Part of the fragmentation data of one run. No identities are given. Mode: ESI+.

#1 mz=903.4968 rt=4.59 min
• 147.0772,5
• 199.1899,5
• 229.1238,5
• 342.2039,12
• 343.2015,5
• 351.1936,5
• 441.2729,21
• 442.2759,5
• 459.2177,6
• 463.2569,8
• 477.2705,20
• 489.2709,7
• 560.3490,10
• 561.3591,5
• 588.3320,14
• 589.3610,15
• 633.3568,7
• 637.3564,8
• 637.8770,5
• 641.9338,5
• 682.8517,7
• 715.3655,5
• 739.4320,5
• 756.3884,5
• 770.9816,5
• 806.4908,5
• 815.1608,5
• 843.4609,8
• 843.9634,5
• 860.2098,5
• 891.9501,5
• 900.3973,5
• 900.4539,5
• 901.0026,5
• 901.7968,5
• 903.5037,100

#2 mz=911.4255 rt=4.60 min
• 215.1378,53
• 229.1181,45
• 229.1563,59
• 300.1629,57
• 302.1445,59
• 409.2014,48
• 433.2040,57
• 486.2387,87
• 541.2366,47
• 679.3511,50
• 682.3553,100
• 687.1102,44
• 743.4070,57
• 796.8954,47
• 802.4251,50
• 830.4031,66
• 843.6453,49
• 861.8198,47
• 861.9473,48
• 873.3665,60
• 874.4214,47
• 884.7457,54
• 902.1295,60
• 908.4388,51
• 908.7975,49
• 909.4226,78
• 909.6483,64

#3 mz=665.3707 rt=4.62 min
• 86.0993,6
• 120.0787,14
• 169.0964,11
• 173.1282,100
• 174.1326,21
• 199.1806,10
• 201.1217,41
• 213.0840,7
• 229.1186,12
• 229.1559,11
• 245.1866,6
• 260.1955,9
• 270.1468,6
• 282.1827,8
• 288.1544,15
• 417.1869,7
• 425.2405,7
• 428.2888,27
• 443.2418,21
• 445.2501,8
• 457.7477,12
• 475.2969,7
• 541.3013,6
• 587.3117,7
• 587.3400,8
• 588.8060,9
• 589.2972,7
• 590.3148,7
• 591.3514,31
• 592.3647,8
• 601.2774,9
• 615.2919,6
• 645.3501,7
• 645.8397,11
• 659.0464,9
• 665.3737,12

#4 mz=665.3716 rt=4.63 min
• 86.0983,4
• 120.0814,10
• 129.1006,4
• 136.0768,8
• 147.1145,7
• 169.0969,3
• 173.1284,100
• 174.1313,7
• 201.1217,45
• 213.0859,4
• 229.1558,5
• 260.1958,6
• 270.1452,5
• 282.1794,6
• 288.1550,9
• 428.2864,29
• 429.2909,5
• 443.2492,8
• 444.2480,5
• 457.7550,5
• 531.2842,3
• 540.3148,3
• 545.2875,5
• 588.8000,3
• 589.3050,4
• 591.3494,25
• 592.3472,12
• 645.3369,7
• 645.8388,5
• 646.3326,5
• 659.0336,4
• 659.3615,8
• 659.7021,4
• 665.3673,10

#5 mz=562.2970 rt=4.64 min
• 86.0970,12
• 103.0531,11
• 120.0794,99
• 121.0839,12
• 129.1028,20
• 159.0886,28
• 160.0968,14
• 165.1047,38
• 166.0861,100
• 167.0914,12
• 169.0979,14
• 201.1212,15
• 205.0982,16
• 229.1598,18
• 242.1549,14
• 248.1314,11
• 270.1799,12
• 276.1365,80
• 277.1389,21
• 279.1663,22
• 301.1583,23
• 316.1754,11
• 319.1813,14
• 324.1591,11
• 344.1964,11
• 384.2652,11
• 389.2118,33
• 411.1906,13
• 420.2285,12
• 424.1859,12
• 463.2456,11
• 498.2297,16
• 502.2582,11
• 514.2737,12
• 542.3116,12
• 553.3360,11

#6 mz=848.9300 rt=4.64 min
• 86.0961,30
• 143.1156,15
• 187.1068,83
• 189.1243,29
• 190.0554,28
• 215.1011,14
• 217.1335,29
• 218.1351,19
• 223.1082,18
• 229.1518,15
• 245.1318,30
• 255.1716,18
• 287.1393,14
• 300.1917,97
• 359.2284,14
• 773.8775,46
• 774.1251,51
• 774.1779,14
• 774.3914,82
• 774.6393,34
• 774.8813,49
• 781.7447,15
• 802.1436,56
• 802.4143,46
• 802.6590,49
• 802.9100,34
• 803.1337,14
• 803.5948,15
• 808.0044,29
• 844.2698,14
• 844.4395,14
• 845.8956,18
• 846.2966,18
• 847.1071,19
• 848.9306,100

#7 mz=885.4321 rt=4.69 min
• 190.1160,9
• 202.0816,10
• 204.0915,9
• 229.1543,16
• 310.1970,7
• 326.2078,8
• 363.1489,16
• 435.2322,7
• 448.2219,8
• 488.2758,8
• 513.2743,8
• 530.2838,7
• 571.3166,9
• 572.2227,9
• 576.9869,8
• 625.2108,7
• 626.2910,12
• 632.2698,9
• 643.2582,14
• 743.4083,10
• 752.9072,7
• 796.8831,10
• 797.3877,8
• 797.9003,7
• 832.4042,7
• 833.4124,7
• 842.1172,8
• 866.4412,9
• 876.4741,8
• 877.4678,7
• 880.4545,10
• 881.1228,7
• 882.4353,7
• 882.7917,11
• 883.1881,10
• 885.4341,100

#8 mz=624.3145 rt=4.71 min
• 120.0833,14
• 129.1023,8
• 132.1039,7
• 136.0742,9
• 159.0880,5
• 173.1304,5
• 173.1490,5
• 185.1640,21
• 201.1195,6
• 202.0947,5
• 203.1185,6
• 213.1492,7
• 226.1180,7
• 242.1491,6
• 247.1103,100
• 248.1116,23
• 249.1205,9
• 279.1687,7
• 283.1446,5
• 328.1891,8
• 330.1834,7
• 352.1647,6
• 360.2381,6
• 384.2133,7
• 398.2211,5
• 399.2273,6
• 420.7209,6
• 443.7430,7
• 445.2366,6
• 449.2389,6
• 501.2593,6
• 518.2226,6
• 529.9213,5
• 620.0796,6
• 621.3284,8
• 622.0291,16

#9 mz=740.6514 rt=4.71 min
• 86.0998,24
• 104.0536,66
• 120.0798,52
• 136.0734,59
• 161.0927,35
• 189.0858,42
• 213.1567,33
• 215.1378,63
• 218.0957,29
• 229.1546,65
• 235.1057,49
• 237.1196,27
• 246.0893,45
• 288.1996,42
• 304.1266,27
• 333.1187,59
• 341.2494,25
• 352.1951,24
• 417.2354,33
• 418.2415,25
• 434.1815,52
• 435.1682,28
• 448.2080,30
• 560.3415,39
• 564.3154,100
• 579.2787,55
• 611.3109,25
• 659.4061,64
• 676.2742,35
• 677.3199,29
• 677.3950,67
• 677.8425,39
• 711.3857,29
• 733.8655,41
• 734.3570,54
• 738.1135,27

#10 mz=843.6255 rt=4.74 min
• 120.0797,13
• 187.0755,13
• 196.0559,8
• 201.0855,12
• 202.0807,11
• 217.1354,12
• 258.1085,13
• 267.1348,21
• 276.1192,25
• 347.1519,19
• 349.1499,18
• 381.1736,16
• 440.2047,11
• 449.2226,13
• 616.3447,11
• 671.3555,10
• 703.8661,13
• 704.3534,12
• 706.3704,9
• 757.4012,21
• 757.9174,17
• 760.4185,12
• 783.4210,9
• 796.8909,13
• 797.4009,9
• 830.4566,11
• 833.3876,10
• 834.4270,21
• 836.6169,9
• 839.4562,18
• 839.9500,21
• 840.4445,22
• 840.9727,9
• 841.4119,100
• 841.9112,87
• 843.6157,35

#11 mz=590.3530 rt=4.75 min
• 86.0962,12
• 167.0827,8
• 177.0915,10
• 185.0936,8
• 185.1640,8
• 200.1388,27
• 201.1239,26
• 212.1004,22
• 228.1389,24
• 229.1177,68
• 230.1214,11
• 231.1696,10
• 232.1780,9
• 247.1115,7
• 280.1688,12
• 297.1829,18
• 299.1927,7
• 313.2224,11
• 314.2049,8
• 325.1883,41
• 326.1913,12
• 341.2177,35
• 342.2020,100
• 343.2052,20
• 344.2057,10
• 425.2425,9
• 440.2827,15
• 441.2747,37
• 442.2650,90
• 443.2679,18
• 444.2667,11
• 492.2466,10
• 509.2673,34
• 544.2762,7
• 555.3597,9
• 585.0285,10

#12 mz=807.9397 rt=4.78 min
• 120.0822,5
• 166.0952,5
• 173.1222,3
• 213.1574,4
• 229.1538,100
• 229.2009,3
• 230.1606,8
• 290.1700,4
• 328.1638,3
• 328.2271,6
• 359.1781,4
• 427.2273,7
• 502.7628,3
• 542.2581,5
• 572.9122,4
• 587.7952,6
• 588.7927,4
• 616.3970,4
• 630.3361,4
• 644.3225,5
• 644.8171,7
• 656.4079,3
• 662.6873,4
• 667.3796,4
• 693.8677,11
• 694.3640,8
• 694.8627,4
• 695.3601,5
• 744.4134,3
• 751.7834,4
• 752.9094,4
• 770.4365,3
• 805.3360,6
• 805.3888,3
• 806.4125,4
• 807.9391,9

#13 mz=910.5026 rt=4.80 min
• 86.0957,14
• 110.0680,7
• 167.0866,8
• 169.1326,66
• 170.1353,12
• 197.1271,17
• 214.1160,11
• 229.1538,72
• 242.1446,6
• 258.1508,7
• 279.1766,6
• 345.1555,11
• 373.1488,50
• 374.1567,6
• 425.2735,40
• 426.2771,14
• 427.2784,6
• 431.2906,7
• 442.2755,6
• 458.2448,46
• 459.2444,12
• 460.2431,8
• 486.2344,100
• 487.2370,39
• 488.2321,8
• 540.2780,7
• 583.2874,19
• 584.2857,12
• 649.3353,7
• 652.4117,6
• 654.3524,25
• 655.3646,12
• 682.3555,89
• 683.3516,20
• 698.3893,9
• 838.4280,7

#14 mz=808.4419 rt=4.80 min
• 86.0941,17
• 120.0791,16
• 136.0768,16
• 173.1276,12
• 198.0814,10
• 205.0839,10
• 228.1352,19
• 229.1537,100
• 230.1583,23
• 231.1298,14
• 233.1127,10
• 263.1381,14
• 328.2196,12
• 354.4044,11
• 370.6692,10
• 484.2436,10
• 492.9380,11
• 544.7300,10
• 579.9871,10
• 593.2887,10
• 601.3307,10
• 607.9814,10
• 644.3389,19
• 661.3549,13
• 661.8946,11
• 665.3665,10
• 672.8284,12
• 692.3369,10
• 693.8506,15
• 694.3718,10
• 724.3587,13
• 763.1103,10
• 768.0488,10
• 791.9406,10
• 805.0464,13
• 806.7737,11

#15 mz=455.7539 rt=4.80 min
• 93.0663,9
• 120.0817,33
• 130.0640,7
• 169.1373,16
• 181.0810,12
• 197.1291,9
• 207.0179,8
• 228.1294,9
• 229.1549,100
• 231.1123,23
• 232.1159,18
• 244.1098,8
• 251.1608,13
• 255.1108,8
• 259.1065,25
• 267.1315,8
• 288.1312,13
• 298.1503,10
• 316.1275,15
• 317.1384,22
• 321.1843,8
• 325.1837,9
• 328.1289,9
• 328.2211,8
• 334.9860,8
• 336.1809,9
• 348.1823,10
• 373.1491,36
• 392.2074,11
• 400.2401,9
• 405.2433,8
• 413.2068,8
• 421.1780,8
• 429.7020,12
• 435.1477,8
• 436.2057,8

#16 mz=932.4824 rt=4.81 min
• 159.0899,6
• 245.0845,11
• 287.1437,7
• 337.2587,7
• 415.1815,6
• 460.2565,7
• 543.7416,6
• 682.3553,7
• 706.2973,7
• 718.6769,8
• 727.6398,7
• 742.0437,8
• 756.8733,7
• 759.0931,6
• 766.0684,11
• 796.4926,7
• 802.4237,8
• 803.0946,11
• 803.5314,7
• 805.3983,6
• 805.4379,6
• 813.7357,6
• 821.4346,6
• 822.0889,8
• 847.4589,10
• 851.9791,7
• 856.8779,6
• 870.7728,8
• 873.3717,7
• 892.2011,9
• 894.1370,7
• 897.2418,6
• 924.1271,7
• 930.7496,7
• 930.7933,7
• 932.4871,100

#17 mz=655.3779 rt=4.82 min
• 86.0942,10
• 104.0514,15
• 120.0814,23
• 129.1034,27
• 157.1045,9
• 166.0871,16
• 187.1455,11
• 212.1014,13
• 229.1524,100
• 230.1562,24
• 231.1724,12
• 245.1881,12
• 246.0884,31
• 277.1554,10
• 284.1558,9
• 325.1808,22
• 341.2174,13
• 359.1714,66
• 360.1757,21
• 413.3031,9
• 425.2395,13
• 430.2495,15
• 440.2856,27
• 442.2621,48
• 443.2653,22
• 458.2469,26
• 472.2603,50
• 478.2972,10
• 509.2763,10
• 543.3260,13
• 571.3206,54
• 572.3301,42
• 573.3294,10
• 594.3715,16
• 622.3652,13
• 652.3168,10

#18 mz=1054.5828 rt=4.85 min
• 215.1398,8
• 270.1269,4
• 276.0943,5
• 293.1077,6
• 295.1674,5
• 348.1891,12
• 355.2347,13
• 366.1526,5
• 413.2339,5
• 419.2957,6
• 484.2744,4
• 490.3043,11
• 518.3011,27
• 519.3046,9
• 537.2988,6
• 569.2507,4
• 603.3763,6
• 631.3777,33
• 632.3862,9
• 636.3625,7
• 637.3667,5
• 647.3481,6
• 661.3522,5
• 662.3558,4
• 708.4135,4
• 753.3842,4
• 760.4269,50
• 761.4283,22
• 762.4248,7
• 824.4173,4
• 895.4950,6
• 923.4873,39
• 924.4936,24
• 925.4899,7
• 1037.5781,4
• 1054.5829,100

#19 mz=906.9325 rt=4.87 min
• 129.0625,4
• 187.0681,3
• 211.1129,3
• 246.0901,4
• 258.1086,3
• 276.1189,5
• 298.1455,5
• 345.1433,3
• 347.1534,5
• 348.1596,3
• 460.2834,3
• 464.1751,3
• 480.1914,5
• 486.2314,4
• 599.3440,4
• 627.3404,3
• 682.3740,8
• 683.3551,4
• 720.8627,3
• 747.3650,3
• 764.9709,3
• 769.3723,4
• 769.8820,4
• 794.4152,4
• 806.4148,3
• 839.0107,3
• 843.3878,3
• 849.3968,3
• 862.4162,5
• 862.9050,4
• 893.4496,3
• 904.4490,4
• 904.5512,3
• 904.9521,3
• 905.4080,3
• 906.9287,100

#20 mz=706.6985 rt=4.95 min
• 86.0969,18
• 132.1003,6
• 137.0788,8
• 173.1255,9
• 185.1660,8
• 215.1396,10
• 218.0962,5
• 227.1732,6
• 229.1534,100
• 230.1622,8
• 231.1558,6
• 243.1310,31
• 244.1361,11
• 246.0883,9
• 261.1435,13
• 263.1428,7
• 300.1950,16
• 338.2057,5
• 343.2029,9
• 345.1567,21
• 373.1861,8
• 488.3069,6
• 498.2446,7
• 540.7647,7
• 546.6370,6
• 551.2682,7
• 573.3349,8
• 590.6510,5
• 597.0012,6
• 602.4064,5
• 620.3196,7
• 674.1793,6
• 679.7130,6
• 689.7706,7
• 694.3657,7
• 704.6039,6

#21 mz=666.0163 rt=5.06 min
• 110.0718,18
• 120.0636,9
• 120.0836,17
• 136.0769,29
• 159.0896,12
• 195.1083,11
• 197.1278,14
• 207.1124,100
• 208.1152,15
• 215.1375,17
• 227.1080,8
• 235.1083,61
• 242.1481,9
• 251.1484,12
• 329.1458,9
• 334.1725,20
• 354.1446,14
• 412.7141,8
• 459.2227,10
• 481.2818,9
• 517.3078,11
• 542.2448,10
• 546.2628,12
• 569.0609,9
• 586.8145,13
• 592.2969,8
• 611.5544,10
• 631.3358,8
• 632.0471,10
• 632.3699,12
• 647.3389,15
• 659.6770,9
• 660.3532,11
• 660.8563,24
• 662.3393,12
• 664.0607,8

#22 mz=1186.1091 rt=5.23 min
• 331.1600,8
• 366.1461,8
• 401.2030,100
• 401.3521,8
• 402.2080,30
• 472.2118,9
• 474.2178,9
• 502.2432,45
• 503.2563,22
• 589.2824,46
• 590.2897,15
• 592.2870,9
• 607.3326,12
• 702.3795,8
• 712.2695,13
• 713.2929,16
• 727.7556,9
• 741.3351,10
• 874.3944,10
• 875.3887,12
• 904.7800,8
• 1052.4525,9
• 1054.0599,10
• 1062.0863,8
• 1064.9846,9
• 1108.5579,8
• 1109.5142,11
• 1112.8999,12
• 1129.5729,10
• 1151.6384,8
• 1176.3812,8
• 1181.4178,9
• 1182.3762,8
• 1182.6371,12
• 1183.0858,14
• 1186.0944,10

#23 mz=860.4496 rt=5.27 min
• 86.0951,9
• 120.0817,9
• 188.1030,8
• 216.0928,15
• 229.1308,7
• 267.1337,33
• 268.1340,12
• 329.1831,7
• 363.1723,8
• 381.1743,100
• 442.2589,10
• 476.2459,8
• 494.2574,41
• 495.2585,9
• 557.2747,8
• 557.7845,7
• 604.8169,14
• 605.3284,10
• 607.3389,19
• 613.8144,17
• 670.3643,22
• 670.8632,22
• 671.3820,10
• 708.3917,11
• 727.3900,10
• 728.3861,8
• 777.8954,36
• 778.4256,16
• 778.9211,15
• 851.4540,24
• 851.9409,41
• 852.4373,25
• 852.9460,20
• 853.4567,7
• 858.4941,11
• 860.4526,26

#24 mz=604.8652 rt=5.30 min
• 86.0982,13
• 102.0575,10
• 120.0807,14
• 127.0896,21
• 171.0786,9
• 175.0870,20
• 207.1082,14
• 219.1558,12
• 228.1331,17
• 229.1534,100
• 230.1571,12
• 231.1095,7
• 241.0841,8
• 243.1286,8
• 247.1120,7
• 261.1098,13
• 314.9309,8
• 319.1629,8
• 348.2008,8
• 351.1794,7
• 356.2199,9
• 357.1773,19
• 370.2419,12
• 398.2383,14
• 399.2564,13
• 409.2766,8
• 442.2742,10
• 470.2588,17
• 483.3361,24
• 511.3231,13
• 535.9337,10
• 540.2482,9
• 552.5225,10
• 552.9028,8
• 582.3154,9
• 594.3646,8

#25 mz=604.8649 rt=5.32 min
• 100.0798,11
• 129.1050,17
• 171.1139,10
• 175.0883,17
• 176.0162,9
• 191.1209,11
• 202.0775,10
• 203.0832,13
• 207.0971,9
• 228.1390,25
• 229.1546,100
• 230.1549,20
• 236.1095,11
• 274.1685,10
• 284.1987,10
• 342.2330,20
• 345.1963,10
• 373.1901,9
• 376.2097,10
• 398.2215,13
• 456.2700,9
• 471.2600,14
• 483.3313,13
• 505.2421,16
• 511.2510,15
• 527.2767,12
• 538.5231,10
• 582.9832,12
• 590.3438,11

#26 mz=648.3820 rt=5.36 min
• 86.0977,8
• 120.0823,6
• 214.1226,5
• 215.1362,6
• 217.1334,14
• 229.1533,100
• 230.1574,41
• 231.1033,8
• 235.1141,5
• 245.1295,10
• 270.1478,5
• 287.1689,8
• 315.1657,12
• 342.2325,6
• 346.1707,6
• 357.1776,19
• 400.2592,5
• 428.2507,12
• 442.2623,5
• 456.2825,6
• 468.2630,6
• 470.2585,12
• 485.2631,13
• 510.2551,6
• 511.7810,6
• 512.7946,6
• 570.3618,11
• 584.3113,6
• 586.3199,6
• 598.3578,22
• 599.3623,6
• 610.2942,5
• 612.0983,5
• 627.3752,6
• 640.3620,11
• 645.0824,5

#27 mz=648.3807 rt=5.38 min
• 84.0444,3
• 86.0916,5
• 104.0523,6
• 119.0902,4
• 172.1158,11
• 187.1485,5
• 203.1054,5
• 217.1362,33
• 218.1382,4
• 229.1561,100
• 230.1570,14
• 245.1295,6
• 287.1682,9
• 315.1678,18
• 341.2152,4
• 342.2440,3
• 357.1783,5
• 384.7031,5
• 428.2480,10
• 458.2720,4
• 467.2612,4
• 470.2633,6
• 485.2879,8
• 581.3582,4
• 585.3162,4
• 598.3517,9
• 599.3586,7
• 600.3516,4
• 605.8625,3
• 616.8398,4
• 623.3335,5
• 637.3549,4
• 640.3712,8
• 643.5413,3
• 644.8682,6
• 645.6180,7

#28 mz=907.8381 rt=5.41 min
• 136.0754,10
• 216.1013,4
• 281.1494,4
• 312.1888,4
• 353.1676,4
• 356.0840,3
• 371.2279,5
• 406.1089,3
• 526.7886,4
• 535.9424,4
• 605.5523,4
• 663.1494,4
• 702.6881,4
• 721.3768,9
• 769.5931,4
• 777.3503,4
• 807.4581,5
• 823.0989,4
• 827.4552,4
• 843.8821,5
• 851.6986,4
• 867.7227,4
• 868.4644,4
• 869.4695,5
• 869.7251,4
• 876.6808,4
• 896.2029,4
• 899.3673,4
• 901.8483,5
• 904.5054,4
• 905.0037,4
• 905.4553,6
• 905.7073,5
• 905.8600,5
• 906.1552,5
• 907.8364,100

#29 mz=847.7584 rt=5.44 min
• 84.0462,10
• 86.0985,20
• 120.0823,18
• 175.0874,11
• 191.0709,11
• 211.1093,13
• 243.1684,11
• 245.1267,10
• 260.1040,10
• 302.1451,14
• 342.1981,9
• 357.1744,14
• 373.1879,13
• 375.1971,14
• 400.2326,10
• 409.2556,9
• 504.2256,9
• 547.2377,14
• 618.2601,12
• 632.3250,18
• 647.9097,10
• 661.2192,10
• 686.2582,9
• 713.6135,11
• 746.1431,9
• 759.0886,10
• 779.0566,11
• 780.3890,10
• 780.4207,10
• 780.7223,10
• 793.5164,11
• 807.9934,26
• 821.8028,10
• 842.7625,17
• 844.1230,15
• 847.7635,100

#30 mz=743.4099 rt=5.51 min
• 120.0792,19
• 130.1066,13
• 136.0760,14
• 159.0727,30
• 177.0840,17
• 182.0803,16
• 184.0732,30
• 215.1334,12
• 283.1227,14
• 342.2007,14
• 355.2327,14
• 384.2566,14
• 385.1751,13
• 399.7528,12
• 403.1798,41
• 427.2265,18
• 530.9224,13
• 573.3307,13
• 589.2860,12
• 605.5479,22
• 611.8174,15
• 640.3427,15
• 644.8376,17
• 669.2857,15
• 671.3527,15
• 673.3875,14
• 674.7668,12
• 692.9509,13
• 696.7765,20
• 697.3662,12
• 719.7166,18
• 729.1511,13
• 739.2613,13
• 741.6315,21
• 741.8411,17
• 743.4059,100

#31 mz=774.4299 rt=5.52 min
• 143.0784,8
• 184.0753,30
• 215.1391,7
• 242.1478,39
• 243.1343,100
• 244.1380,13
• 261.1434,32
• 287.1407,8
• 342.1955,11
• 356.2235,12
• 374.2254,28
• 476.2026,9
• 484.2759,24
• 512.3099,7
• 528.3030,9
• 556.3059,8
• 587.8164,15
• 588.7987,8
• 616.3707,11
• 644.3654,16
• 644.8667,16
• 645.3777,8
• 647.3356,35
• 648.3432,8
• 657.3434,16
• 687.3848,10
• 708.8791,30
• 709.8796,11
• 746.0701,8
• 760.4258,12
• 761.4189,15
• 765.4221,8
• 765.9241,8
• 769.6769,8
• 772.6165,18
• 774.4344,10

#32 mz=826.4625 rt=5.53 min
• 129.0830,14
• 129.1020,46
• 175.1069,17
• 185.1587,14
• 231.1030,14
• 234.1196,39
• 258.1063,18
• 262.1179,23
• 306.1484,44
• 333.1519,15
• 390.1720,24
• 434.2388,74
• 435.2343,16
• 436.2479,14
• 504.2541,19
• 519.2186,40
• 547.3232,66
• 548.3282,20
• 646.3917,34
• 647.3987,31
• 666.3028,15
• 673.4084,13
• 688.4136,16
• 739.4167,19
• 751.3966,17
• 759.4650,25
• 760.4841,23
• 767.4153,29
• 768.1969,19
• 779.3895,24
• 780.3615,17
• 787.4425,17
• 797.6157,13
• 797.8223,18
• 824.0336,14
• 826.4695,100

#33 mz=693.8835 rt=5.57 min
• 88.0463,7
• 120.0795,8
• 129.1028,17
• 136.0728,9
• 141.0677,9
• 159.0746,7
• 159.1233,8
• 221.0867,9
• 228.1041,8
• 231.0302,7
• 261.1339,7
• 466.2815,12
• 488.7401,9
• 544.2620,7
• 549.6540,7
• 556.3302,8
• 561.2706,7
• 588.3392,8
• 625.3549,7
• 629.3506,20
• 630.3429,13
• 631.3354,7
• 651.8362,8
• 652.5271,7
• 654.8349,7
• 664.8539,8
• 665.1671,8
• 665.3497,9
• 667.3568,7
• 676.8408,7
• 688.2217,11
• 689.3777,13
• 690.3623,8
• 691.3206,7
• 692.3266,10
• 693.8829,100

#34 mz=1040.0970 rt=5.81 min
• 118.0853,5
• 201.1234,6
• 229.1537,100
• 230.1554,19
• 275.1272,5
• 277.1533,5
• 426.1693,5
• 500.2442,5
• 536.4979,7
• 585.3199,8
• 589.2923,6
• 605.5502,7
• 691.9118,6
• 698.4257,8
• 703.3829,6
• 776.4771,9
• 785.4475,6
• 808.8407,5
• 820.8607,6
• 826.3469,5
• 839.8527,7
• 851.4869,5
• 851.9228,6
• 868.7623,6
• 911.2489,5
• 913.3312,5
• 925.4915,10
• 926.4814,7
• 997.8384,10
• 1026.5017,6
• 1031.5930,12
• 1032.5708,5
• 1035.2456,6
• 1036.8740,6
• 1038.3593,7
• 1038.5858,5

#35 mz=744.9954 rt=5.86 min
• 99.0656,7
• 182.0787,7
• 184.0758,100
• 212.1014,6
• 230.1557,7
• 246.1121,7
• 258.1404,10
• 283.1273,12
• 295.6826,6
• 313.1651,6
• 327.1401,7
• 341.1929,6
• 392.2967,8
• 516.2645,8
• 547.8072,6
• 558.3257,6
• 597.8513,9
• 599.0497,6
• 603.5396,8
• 604.5392,6
• 605.5488,68
• 606.5464,21
• 611.7814,6
• 649.7211,8
• 674.2256,7
• 689.1105,7
• 714.7248,7
• 716.0157,13
• 716.8649,6
• 720.0601,7
• 721.9135,7
• 732.9112,7
• 739.9270,6
• 742.5778,7
• 743.1400,14
• 745.0042,32

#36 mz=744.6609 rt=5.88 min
• 128.1050,8
• 169.1427,7
• 184.0714,76
• 197.1264,7
• 205.0984,6
• 209.1191,6
• 227.1714,6
• 242.1509,8
• 283.1267,7
• 308.2863,8
• 365.1595,7
• 473.2546,6
• 512.3048,6
• 513.2527,7
• 529.0292,8
• 556.2529,6
• 560.6078,6
• 602.5226,8
• 603.5366,19
• 604.5286,9
• 605.5485,100
• 605.6351,7
• 606.5433,24
• 607.5529,7
• 627.1402,6
• 645.2462,7
• 658.3460,6
• 678.5704,7
• 684.8012,7
• 703.8831,7
• 721.3893,6
• 722.7786,7
• 742.5657,10
• 742.9128,10
• 743.1478,21

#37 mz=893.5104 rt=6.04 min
• 86.0969,4
• 219.1031,5
• 229.1542,100
• 230.1636,6
• 243.1311,7
• 342.2366,9
• 357.1777,9
• 421.2105,5
• 454.2872,4
• 456.2793,11
• 470.2840,5
• 492.2268,4
• 541.3182,4
• 582.3088,5
• 585.3233,6
• 629.5469,12
• 630.5496,14
• 631.5751,11
• 632.5806,5
• 640.3623,8
• 691.8892,5
• 692.8824,7
• 698.4091,7
• 735.9224,5
• 753.4404,5
• 782.6603,5
• 786.8315,5
• 788.7173,5
• 792.4107,6
• 824.9331,4
• 848.9601,8
• 849.4881,7
• 868.5143,6
• 869.5314,7
• 887.5138,4
• 893.5179,6

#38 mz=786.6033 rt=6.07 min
• 86.0954,2
• 98.9825,2
• 120.0785,4
• 136.0739,3
• 184.0725,48
• 212.1052,2
• 216.1021,2
• 217.0797,2
• 274.0791,2
• 276.1402,2
• 331.1619,2
• 337.2835,2
• 339.2867,3
• 371.2196,3
• 414.2579,2
• 443.2856,2
• 446.3431,3
• 468.2287,3
• 477.2601,2
• 480.3223,3
• 526.3039,5
• 548.6770,3
• 560.7995,2
• 601.5210,2
• 603.5327,27
• 604.5364,13
• 605.5469,100
• 606.5457,14
• 628.3542,3
• 644.6428,2
• 686.3312,2
• 717.3075,2
• 746.8404,2
• 772.0634,2
• 784.0895,2
• 786.5920,19

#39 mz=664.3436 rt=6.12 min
• 127.0849,7
• 135.0776,5
• 138.0551,12
• 142.0454,5
• 145.1026,6
• 177.9700,5
• 186.0705,7
• 187.1446,6
• 193.1597,5
• 209.0903,7
• 214.9034,5
• 215.1406,8
• 223.9668,6
• 248.0904,6
• 249.1047,5
• 275.0898,5
• 302.1336,4
• 339.2859,5
• 342.1837,4
• 351.1937,5
• 367.1308,5
• 414.7457,6
• 437.1942,100
• 438.1964,18
• 460.7630,5
• 519.6508,5
• 520.3271,6
• 538.6786,6
• 575.3660,5
• 592.7927,5
• 598.5716,5
• 606.3043,7
• 607.3915,8
• 615.6315,5
• 616.9775,6
• 659.3535,5

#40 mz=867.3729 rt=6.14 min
• 215.1396,1
• 415.2067,2
• 437.1902,5
• 438.1943,1
• 452.2473,1
• 453.1656,100
• 454.1720,22
• 455.1664,12
• 455.2207,1
• 456.1785,2
• 603.5372,2
• 605.5493,4

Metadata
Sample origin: Homo sapiens
MS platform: maXis
Sample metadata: material: sputum; method: Bruker maXis Impact II, C18 reversed-phase LC-MS/MS; extract: ethyl acetate and methanol; clinical group: cystic fibrosis
Dataset: Longitudinal CF Sputum Samples
